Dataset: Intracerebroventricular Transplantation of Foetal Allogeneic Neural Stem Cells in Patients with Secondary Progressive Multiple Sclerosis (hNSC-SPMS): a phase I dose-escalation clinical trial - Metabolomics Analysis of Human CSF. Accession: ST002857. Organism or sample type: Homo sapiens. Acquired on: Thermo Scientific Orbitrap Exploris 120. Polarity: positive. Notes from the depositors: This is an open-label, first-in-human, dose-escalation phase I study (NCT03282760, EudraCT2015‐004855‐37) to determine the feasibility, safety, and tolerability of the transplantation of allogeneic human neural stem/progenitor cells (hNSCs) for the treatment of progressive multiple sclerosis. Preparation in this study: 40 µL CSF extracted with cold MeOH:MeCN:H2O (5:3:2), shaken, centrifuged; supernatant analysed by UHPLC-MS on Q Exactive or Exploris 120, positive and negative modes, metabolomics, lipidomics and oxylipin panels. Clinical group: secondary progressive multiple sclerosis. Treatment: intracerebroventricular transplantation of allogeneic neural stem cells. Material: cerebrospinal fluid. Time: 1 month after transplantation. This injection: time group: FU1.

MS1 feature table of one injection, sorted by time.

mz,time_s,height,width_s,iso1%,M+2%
205.0971,65,5.1e4,18,-,-
173.0807,66,6.2e4,3,-,-
119.0294,66,1.2e5,5,-,-
204.0267,66,1.1e5,7,-,-
87.5054,66,5.2e4,2,-,-
217.9566,67,1.4e5,6,-,-
341.2687,67,1.1e5,62,-,-
391.0913,67,8.9e4,56,-,-
194.0424,67,6.6e4,5,-,-
298.2458,67,5.9e4,51,-,-
246.9959,67,4.8e4,5,-,-
90.5071,67,3.1e5,2,-,-
107.0199,67,1.7e5,13,-,-
176.0318,67,6.4e4,6,-,-
745.1546,67,5.7e4,24,56,-
204.9852,67,7.1e4,6,-,-
232.9801,67,5.2e5,6,6,-
78.5001,67,4.9e4,4,-,-
209.9641,68,5.5e4,6,-,-
189.9617,68,5.5e4,6,-,-
98.0162,68,8.7e4,9,-,-
173.9594,68,5.0e4,5,-,-
343.2116,68,3.8e5,81,-,-
213.0758,68,7.4e4,65,-,-
70.0125,69,1.8e5,21,-,-
119.0294,69,1.0e5,2,-,-
143.9590,69,5.9e4,19,-,-
116.0528,69,1.6e5,9,-,-
90.5071,69,2.8e5,2,-,-
360.3190,69,7.9e4,58,-,-
267.2683,69,6.4e4,51,-,-
255.1955,69,5.0e4,35,-,-
292.3758,70,5.0e4,3,-,-
158.9860,70,4.8e4,9,-,-
91.0277,70,6.1e4,42,-,-
463.1309,71,7.3e5,66,-,-
107.0199,71,1.7e5,9,-,-
465.1271,71,1.6e5,56,-,-
87.5054,71,5.4e4,5,-,-
68.9935,71,5.3e5,22,-,-
297.2425,72,2.7e5,87,-,-
119.0294,72,1.1e5,2,-,-
244.9981,72,5.2e4,7,-,-
125.5356,72,4.9e4,13,-,-
384.1225,72,1.3e5,8,-,-
284.2665,72,8.3e4,57,-,-
555.1763,72,7.8e4,62,-,-
216.0689,73,1.3e5,6,-,-
199.1805,73,7.1e4,12,-,-
224.0670,73,5.5e4,51,-,-
429.0888,73,5.7e4,42,-,-
157.0859,73,8.8e4,59,-,-
100.0113,74,4.5e5,58,-,-
234.1319,74,5.9e4,2,-,-
115.9642,74,1.2e5,12,-,-
151.9374,74,4.7e4,8,-,-
90.5071,75,2.8e5,5,-,-
355.0699,75,1.3e5,66,-,-
119.0294,75,1.1e5,4,-,-
83.0856,75,5.4e4,35,-,-
171.1016,75,6.2e4,6,-,-
148.0185,75,6.1e4,28,-,-
297.0825,75,3.4e5,67,-,-
243.1591,76,5.1e4,10,-,-
101.0114,76,5.9e4,12,-,-
193.9300,76,1.3e5,48,-,-
99.5313,76,1.2e5,48,-,-
172.0185,76,8.5e4,37,-,-
629.1956,76,7.7e4,64,-,-
119.0294,77,1.1e5,2,-,-
303.2530,77,7.2e4,43,-,-
101.0198,77,5.9e4,15,-,-
146.0529,77,5.1e4,53,-,-
234.1319,77,4.7e4,3,-,-
79.0179,77,2.1e5,51,-,-
234.9470,77,1.7e5,33,-,-
175.0899,77,8.1e4,67,-,-
113.0295,77,6.3e4,14,-,-
197.1172,77,5.1e4,18,-,-
313.2738,78,6.4e5,66,-,-
211.9406,78,7.3e4,43,-,-
110.0602,78,4.8e4,22,-,-
141.0547,78,4.7e4,55,-,-
120.0237,78,7.0e4,31,-,-
160.9724,78,6.2e4,18,-,-
78.5001,78,5.0e4,9,-,-
90.5071,79,3.4e5,2,-,-
702.2141,79,5.8e4,32,-,-
266.8835,79,5.0e4,5,-,-
153.1274,79,4.9e4,50,-,-
234.9566,79,8.2e4,44,-,-
162.9981,79,5.3e4,35,-,-
171.1015,79,5.2e4,1,-,-
143.0396,80,9.8e4,42,-,-
90.5070,80,2.5e5,2,-,-
314.2771,80,1.3e5,68,-,-
389.1119,80,1.3e5,64,-,-
211.1693,80,4.8e4,48,-,-
367.1500,80,7.7e4,9,-,-
668.1775,80,7.0e4,65,-,-
87.5057,80,6.4e4,3,-,-
113.0294,80,5.3e4,2,-,-
158.0029,80,4.2e5,50,-,-
173.0808,80,7.4e4,15,-,-
556.1732,80,5.4e4,45,-,-
119.0857,81,4.6e5,39,-,-
107.0199,81,1.9e5,15,-,-
115.0173,81,5.6e4,14,-,-
98.0162,81,9.6e4,7,-,-
176.0134,81,8.5e4,45,-,-
119.0294,81,1.3e5,1,-,-
97.9689,82,5.6e4,53,-,-
239.2369,82,1.4e5,51,-,-
165.0910,82,4.7e4,4,-,-
341.3051,82,1.2e5,58,-,-
111.5302,82,7.2e4,28,-,-
262.0922,82,6.4e4,5,-,-
71.0290,82,6.3e4,6,-,-
101.0118,82,6.0e4,6,-,-
171.1016,82,6.3e4,14,-,-
464.1304,83,2.4e5,61,-,-
115.9642,83,1.2e5,7,-,-
269.2475,83,6.5e4,62,-,-
145.0352,83,5.4e4,51,-,-
149.0449,83,1.1e5,55,-,-
255.2319,83,3.7e5,73,-,-
119.0294,83,1.0e5,2,-,-
159.0652,83,6.1e4,55,-,-
167.0128,83,4.8e4,48,-,-
155.9743,84,1.8e5,57,-,-
159.9648,84,7.7e4,33,-,-
100.5101,84,8.0e5,59,-,-
171.9591,84,8.8e4,51,-,-
113.0295,84,7.3e4,7,-,-
148.9770,84,2.7e5,41,-,-
101.0963,84,1.4e5,53,-,-
98.0161,84,9.6e4,2,-,-
125.5356,84,7.2e4,22,-,-
84.0809,85,8.7e4,16,-,-
256.2352,85,7.4e4,58,-,-
282.9104,85,6.8e4,24,-,-
225.2213,85,4.9e4,59,-,-
114.9716,85,1.3e5,35,-,-
120.5258,85,4.8e4,8,-,-
186.9809,85,1.1e5,60,-,-
119.0294,85,9.7e4,2,-,-
140.9618,85,8.1e4,38,-,-
96.9610,85,5.7e4,32,-,-
234.1320,85,4.7e4,3,-,-
120.0809,86,3.5e5,13,-,-
105.9632,86,4.9e4,8,-,-
90.5071,86,3.0e5,2,-,-
98.0162,86,9.6e4,4,-,-
112.0395,86,5.6e4,29,-,-
296.0380,86,5.5e4,46,-,-
81.5206,86,2.9e5,44,-,-
130.0080,86,1.0e5,42,-,-
247.9433,86,4.8e4,31,-,-
169.9603,87,1.2e5,44,-,-
130.9665,87,2.5e5,36,-,-
117.0548,87,1.1e5,45,-,-
189.9798,87,1.2e5,34,-,-
456.1682,87,1.1e5,22,-,-
173.1172,87,6.6e4,58,-,-
90.5070,87,2.9e5,2,-,-
128.9044,88,5.4e4,48,-,-
161.9696,88,5.4e4,32,-,-
156.9660,88,1.3e5,38,-,-
333.0474,88,5.2e4,6,-,-
119.0294,88,9.3e4,1,-,-
85.0285,88,4.9e4,18,-,-
86.0064,89,1.1e5,14,-,-
305.8995,89,8.0e4,32,-,-
90.5073,89,2.5e5,2,-,-
466.1279,89,5.2e4,44,-,-
299.0618,89,9.7e4,59,-,-
191.9780,89,4.8e4,38,-,-
87.5056,90,6.6e4,3,-,-
110.5417,90,5.3e4,18,-,-
169.0971,90,5.3e4,19,-,-
304.8916,90,1.0e5,29,-,-
257.2475,90,9.0e4,47,-,-
255.3755,90,7.3e4,14,-,-
67.9959,90,6.5e4,2,-,-
135.0805,90,6.3e4,53,-,-
113.0294,90,5.7e4,2,-,-
148.9533,90,7.7e4,32,-,-
188.0005,90,1.2e5,53,-,-
183.9856,90,1.0e5,53,-,-
149.9528,91,4.6e5,55,-,-
269.1384,91,1.2e5,68,-,-
119.0295,91,1.1e5,3,-,-
200.9721,91,3.4e5,46,-,-
153.9485,91,2.0e5,54,-,-
90.5071,91,3.1e5,7,-,-
151.9497,91,2.6e5,55,-,-
101.5090,91,1.3e5,21,-,-
119.5174,91,5.5e4,32,-,-
101.0199,91,5.4e4,5,-,-
145.0496,92,6.4e5,67,-,-
